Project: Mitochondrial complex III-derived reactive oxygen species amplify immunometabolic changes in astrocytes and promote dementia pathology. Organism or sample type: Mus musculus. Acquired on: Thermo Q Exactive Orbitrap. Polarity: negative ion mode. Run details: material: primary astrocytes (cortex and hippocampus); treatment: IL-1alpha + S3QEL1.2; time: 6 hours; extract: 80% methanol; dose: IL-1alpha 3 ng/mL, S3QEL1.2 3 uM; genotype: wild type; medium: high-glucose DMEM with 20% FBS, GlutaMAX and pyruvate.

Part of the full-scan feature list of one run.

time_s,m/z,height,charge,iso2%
475,373.047,6.0e4,-,-
475,253.030,5.0e4,-,-
475,94.990,4.5e4,-,-
475,263.023,4.4e4,-,-
475,329.013,3.2e4,-,-
475,180.067,2.3e4,-,-
476,89.046,1.4e5,-,-
476,187.032,8.9e4,-,-
476,283.068,4.9e4,-,-
477,192.998,7.2e4,-,-
477,114.024,7.1e4,-,-
477,340.987,5.4e4,-,-
477,206.991,4.7e4,-,-
477,352.104,2.9e4,-,-
477,360.071,2.8e4,-,-
477,274.112,2.6e4,-,-
477,185.154,2.6e4,-,-
478,89.046,2.3e5,-,-
478,343.049,1.6e5,1,-
478,291.057,1.3e5,-,-
478,258.984,7.5e4,-,-
478,395.041,6.8e4,-,-
478,342.966,6.3e4,-,-
478,345.015,4.3e4,-,-
478,211.020,4.1e4,-,-
478,130.014,3.4e4,-,-
478,89.011,3.1e4,-,-
478,208.983,3.0e4,-,-
478,422.989,3.0e4,-,-
478,220.083,2.8e4,-,-
480,425.040,1.7e5,-,-
480,447.034,1.6e5,1,-
480,288.986,1.5e5,-,-
480,125.001,1.0e5,-,-
480,270.975,7.7e4,-,-
480,133.031,5.4e4,-,-
480,387.026,5.0e4,-,-
480,395.029,4.7e4,-,-
480,613.006,4.0e4,-,-
480,176.035,3.9e4,-,-
480,234.010,3.5e4,-,-
480,925.707,3.2e4,-,-
480,567.052,3.1e4,-,-
480,402.974,2.7e4,-,-
480,262.955,2.6e4,-,-
481,313.039,2.9e5,1,19
481,115.021,2.5e5,-,-
481,129.017,1.9e5,-,-
481,221.012,1.2e5,-,-
481,146.983,7.5e4,-,-
481,529.037,6.8e4,-,-
481,381.005,5.9e4,-,-
481,299.002,5.6e4,-,-
481,138.031,5.5e4,-,-
481,287.989,5.2e4,-,-
481,424.969,4.2e4,-,-
481,463.008,4.2e4,-,-
481,403.058,4.1e4,-,-
481,211.008,4.1e4,-,-
481,268.992,3.6e4,-,-
481,335.021,2.9e4,-,-
482,179.056,2.2e5,-,-
482,146.082,2.1e5,-,-
482,71.014,8.7e4,-,-
482,174.002,5.2e4,-,-
482,260.975,4.9e4,-,-
482,427.037,4.6e4,-,-
482,126.998,3.8e4,-,-
482,217.012,3.7e4,-,-
482,216.013,3.5e4,-,-
482,253.018,2.8e4,-,-
483,507.042,1.1e5,1,35
483,344.038,7.7e4,-,-
483,313.026,7.0e4,1,-
483,172.015,4.6e4,-,-
483,591.012,4.5e4,1,-
483,531.003,3.9e4,1,-
483,233.078,3.0e4,-,-
483,400.996,2.6e4,-,-
485,125.001,1.1e5,-,-
485,305.023,1.1e5,-,-
485,426.041,6.2e4,-,-
485,141.067,3.7e4,-,-
485,449.032,3.6e4,-,-
485,200.056,2.6e4,-,-
486,89.029,1.8e5,-,-
486,146.046,1.1e5,-,-
486,162.023,8.5e4,-,-
486,228.085,3.7e4,-,-
487,343.037,2.6e5,-,-
487,92.975,2.4e5,-,-
487,89.028,2.1e5,-,-
487,116.928,1.9e5,-,-
487,156.912,1.7e5,-,-
487,158.910,9.1e4,-,-
487,201.057,4.0e4,-,-
487,379.003,3.6e4,-,-
487,160.907,3.0e4,-,-
487,104.043,2.6e4,-,-
489,117.075,2.9e5,-,-
489,176.981,1.9e5,-,-
489,172.061,3.7e4,-,-
489,201.015,3.7e4,-,-
489,141.011,3.3e4,-,-
489,256.059,3.1e4,-,-
489,226.083,2.6e4,-,-
489,147.946,2.5e4,-,-
490,174.077,3.9e4,-,-
491,288.094,3.2e4,-,-
491,318.993,3.0e4,-,-
492,482.097,7.6e4,1,35
492,564.101,4.5e4,-,-
492,135.050,3.3e4,-,-
492,208.934,3.1e4,-,-
492,565.102,3.0e4,-,-
492,142.025,2.8e4,-,-
492,135.056,2.7e4,-,-
494,201.049,1.2e5,-,-
494,178.978,7.9e4,-,-
494,255.132,6.2e4,-,-
494,204.087,5.8e4,-,-
494,116.104,4.2e4,-,-
494,114.936,3.0e4,-,-
494,176.027,2.8e4,-,-
495,116.067,1.4e5,-,-
495,422.089,1.0e5,1,-
495,174.030,8.9e4,-,-
495,504.092,6.2e4,-,-
495,116.066,5.7e4,-,-
495,162.056,2.5e4,-,-
496,400.094,9.4e4,1,25
496,315.141,4.4e4,-,-
496,134.028,3.7e4,-,-
496,133.052,3.1e4,-,-
496,214.049,2.6e4,-,-
497,340.086,2.2e5,1,17
497,141.011,3.7e4,-,-
497,234.039,2.9e4,-,-
497,280.078,2.7e4,-,-
499,218.103,1.4e5,-,-
499,117.069,9.1e4,-,-
499,192.034,5.8e4,-,-
499,165.075,5.3e4,-,-
499,196.072,5.0e4,-,-
499,125.900,2.4e4,-,-
500,217.083,1.2e5,-,-
500,141.023,3.6e4,-,-
500,201.033,2.8e4,-,-
500,175.061,2.6e4,-,-
500,398.079,2.5e4,-,-
500,148.970,2.5e4,-,-
501,256.068,2.3e5,1,17
501,116.068,1.5e5,-,-
501,168.078,9.5e4,-,-
501,338.071,9.4e4,-,-
501,196.059,6.5e4,-,-
501,236.060,5.1e4,-,-
501,420.074,4.3e4,-,-
501,152.002,4.2e4,-,-
501,502.076,2.9e4,-,-
502,116.068,9.1e4,-,-
502,116.080,2.9e4,-,-
505,94.972,9.0e4,-,-
505,142.026,2.8e4,-,-
506,187.038,5.9e4,-,-
506,128.029,5.6e4,-,-
506,480.082,2.8e4,-,-
506,101.981,2.6e4,-,-
506,187.991,2.5e4,-,-
507,434.053,5.8e4,-,-
507,125.900,2.8e4,-,-
509,279.060,1.2e5,-,-
509,150.017,1.1e5,-,-
509,217.003,1.0e5,-,-
509,211.082,9.4e4,-,-
509,292.029,7.0e4,-,-
509,292.041,7.0e4,-,-
509,273.021,5.0e4,-,-
509,339.069,3.4e4,-,-
509,280.103,3.1e4,-,-
509,176.056,2.8e4,-,-
509,163.051,2.7e4,-,-
509,214.057,2.7e4,-,-
509,209.949,2.6e4,-,-
510,270.047,2.9e5,1,18
510,143.991,2.0e5,-,-
510,352.050,1.1e5,1,-
510,368.006,5.3e4,-,-
510,181.947,4.2e4,-,-
510,247.994,4.0e4,-,-
510,226.012,3.7e4,-,-
510,355.024,3.4e4,-,-
510,412.058,3.3e4,-,-
510,308.003,2.5e4,-,-
510,206.974,2.5e4,-,-
510,96.987,2.4e4,-,-
511,204.000,2.5e5,1,15
511,214.022,2.3e5,-,-
511,286.003,1.1e5,1,-
511,236.004,1.1e5,-,-
511,185.994,8.5e4,-,-
511,232.020,3.6e4,-,-
511,129.033,2.9e4,-,-
511,518.227,2.7e4,-,-
512,346.011,3.8e4,-,-
512,238.989,3.3e4,-,-
512,233.029,2.4e4,-,-
515,517.725,4.1e4,-,-
515,152.023,3.5e4,-,-
515,133.052,2.9e4,-,-
516,155.010,1.4e5,-,-
516,507.042,5.2e4,1,25
516,201.016,4.1e4,-,-
519,234.976,2.5e5,-,-
519,133.014,1.8e5,-,-
519,238.981,1.6e5,-,-
519,231.978,1.2e5,-,-
519,236.971,1.1e5,-,-
519,260.963,1.1e5,-,-
519,178.960,7.9e4,-,-
519,320.971,5.4e4,-,-
519,194.946,4.6e4,-,-
519,145.098,3.7e4,-,-
519,154.928,3.6e4,-,-
519,174.947,3.2e4,-,-
519,402.975,2.9e4,-,-
521,173.104,3.0e4,-,-
523,187.010,2.7e5,1,13
523,127.001,1.7e5,-,-
523,235.953,4.0e4,-,-
523,269.013,4.0e4,-,-
523,187.109,3.4e4,-,-
524,254.948,2.4e4,-,-
524,208.934,2.4e4,-,-
527,180.034,1.5e5,1,-
527,346.055,5.3e4,-,-
528,187.072,2.6e5,1,-
528,220.119,1.7e5,1,-
529,146.082,8.1e4,-,-
533,308.098,1.0e5,-,-
533,155.021,2.5e4,-,-
534,281.107,1.8e5,1,-
534,263.097,9.4e4,-,-
534,208.119,7.2e4,-,-
534,360.097,6.5e4,-,-
534,95.014,5.6e4,-,-
534,202.048,3.8e4,-,-
534,205.052,2.8e4,-,-
534,179.047,2.7e4,-,-
534,485.199,2.5e4,-,-
535,198.090,4.7e4,-,-
535,346.162,4.5e4,-,-
535,203.067,2.5e4,-,-
537,326.109,3.7e5,1,-
537,144.030,2.4e5,1,-
537,239.077,1.4e5,1,-
537,464.240,1.1e5,1,-
537,425.178,4.5e4,-,-
537,182.070,4.1e4,-,-
537,381.143,3.2e4,-,-
538,322.078,2.7e5,-,-
538,149.045,1.4e5,-,-
538,383.122,1.2e5,1,-
538,153.017,1.2e5,-,-
538,259.130,1.1e5,-,-
538,277.033,1.1e5,-,-
538,344.072,1.0e5,1,-
538,243.055,9.8e4,1,-
538,231.036,8.8e4,-,-
538,171.015,7.9e4,-,-
538,278.043,6.5e4,-,-
538,319.143,6.1e4,-,-
538,300.025,5.7e4,-,-
538,265.044,5.2e4,-,-
538,425.190,4.8e4,-,-
538,284.051,4.4e4,-,-
538,192.034,4.1e4,-,-
538,159.015,4.1e4,-,-
538,324.075,3.8e4,-,-
538,365.169,3.4e4,-,-
538,283.166,2.8e4,-,-
538,367.129,2.8e4,-,-
538,171.077,2.5e4,-,-
538,382.112,2.4e4,-,-
539,321.067,1.9e5,1,15
539,261.059,1.2e5,-,-
539,404.081,9.9e4,1,-
539,324.093,7.2e4,-,-
539,442.120,5.8e4,-,-
539,344.060,5.7e4,-,-
539,261.047,5.4e4,-,-
539,443.131,5.3e4,1,-
539,171.027,5.2e4,-,-
539,213.025,4.4e4,-,-
539,405.104,3.9e4,-,-
539,465.112,3.7e4,-,-
539,215.024,3.1e4,-,-
540,299.073,2.4e4,-,-
542,156.912,2.0e5,-,-
542,226.083,6.6e4,-,-
542,282.033,4.4e4,-,-
542,272.054,3.6e4,-,-
542,132.868,3.2e4,-,-
542,197.045,2.4e4,-,-
542,128.018,2.4e4,-,-
543,185.022,1.0e5,-,-
543,203.056,8.0e4,-,-
543,403.070,6.4e4,-,-
543,343.049,5.0e4,-,-
543,403.058,4.9e4,1,38
543,238.025,4.4e4,-,-
543,426.063,2.9e4,-,-
543,360.034,2.5e4,-,-
545,306.968,8.1e4,-,-
545,305.055,3.3e4,-,-
545,201.018,2.9e4,-,-
545,150.023,2.6e4,-,-
547,175.072,6.1e4,-,-
547,132.067,2.8e4,-,-
547,361.007,2.6e4,-,-
547,176.002,2.4e4,-,-
548,133.052,2.8e4,-,-
549,237.992,2.4e4,-,-
551,168.078,1.2e5,-,-
551,201.035,3.0e4,-,-
552,425.040,5.5e4,1,40
552,370.124,2.9e4,-,-
552,141.012,2.7e4,-,-
554,102.056,2.8e5,1,-
554,171.041,4.0e4,-,-
554,507.042,3.0e4,-,-
554,127.076,2.9e4,-,-
556,173.093,2.4e5,1,-
556,140.010,3.9e4,-,-
556,255.096,2.7e4,-,-
557,299.048,7.8e4,-,-
557,276.995,3.4e4,-,-
557,214.995,3.2e4,-,-
557,242.014,2.8e4,-,-
557,254.948,2.7e4,-,-
558,171.066,2.1e5,1,-
558,114.031,1.3e5,-,-
558,263.062,1.3e5,1,-
558,238.093,1.1e5,-,-
558,381.051,7.2e4,-,-
558,158.034,3.1e4,-,-
558,193.013,2.6e4,-,-
558,255.014,2.3e4,-,-
560,239.040,2.2e5,-,-
560,323.083,1.6e5,1,-
560,370.140,1.5e5,-,-
560,321.043,7.9e4,-,-
560,97.004,5.0e4,-,-
560,323.095,4.9e4,-,-
560,163.061,4.7e4,-,-
560,220.032,4.5e4,-,-
560,245.071,4.4e4,-,-
560,463.054,4.0e4,-,-
560,339.115,2.9e4,-,-
560,487.076,2.7e4,-,-
560,403.045,2.6e4,-,-
560,114.936,2.4e4,-,-
561,161.009,2.8e4,-,-
562,183.075,1.1e5,-,-
564,241.093,1.6e5,1,-
564,279.048,7.2e4,-,-
564,181.078,4.3e4,-,-
564,219.051,2.8e4,-,-
564,361.039,2.7e4,-,-
564,399.131,2.5e4,-,-
564,260.998,2.4e4,-,-
565,272.062,1.1e5,-,-
565,447.034,8.1e4,-,-
565,285.045,8.0e4,-,-
565,345.065,4.7e4,-,-
565,405.073,3.0e4,-,-
565,114.935,2.8e4,-,-
565,262.996,2.4e4,-,-
566,455.097,3.0e4,-,-
566,246.981,2.6e4,-,-
568,208.934,8.8e4,-,-
568,235.953,6.3e4,-,-
568,286.003,2.7e4,-,-
569,172.958,3.1e5,-,-
569,146.966,7.9e4,-,-
569,210.931,4.3e4,-,-
569,173.957,3.7e4,-,-
570,178.960,4.9e4,-,-
570,181.947,2.7e4,-,-
572,175.072,2.9e4,-,-
573,245.043,1.7e5,-,-
573,368.124,1.2e5,-,-
573,194.906,1.1e5,-,-
573,170.997,9.1e4,-,-
573,209.067,5.4e4,-,-
573,247.040,5.3e4,-,-
573,239.060,5.2e4,-,-
573,342.966,4.7e4,-,-
573,387.026,4.4e4,-,-
573,381.005,3.9e4,-,-
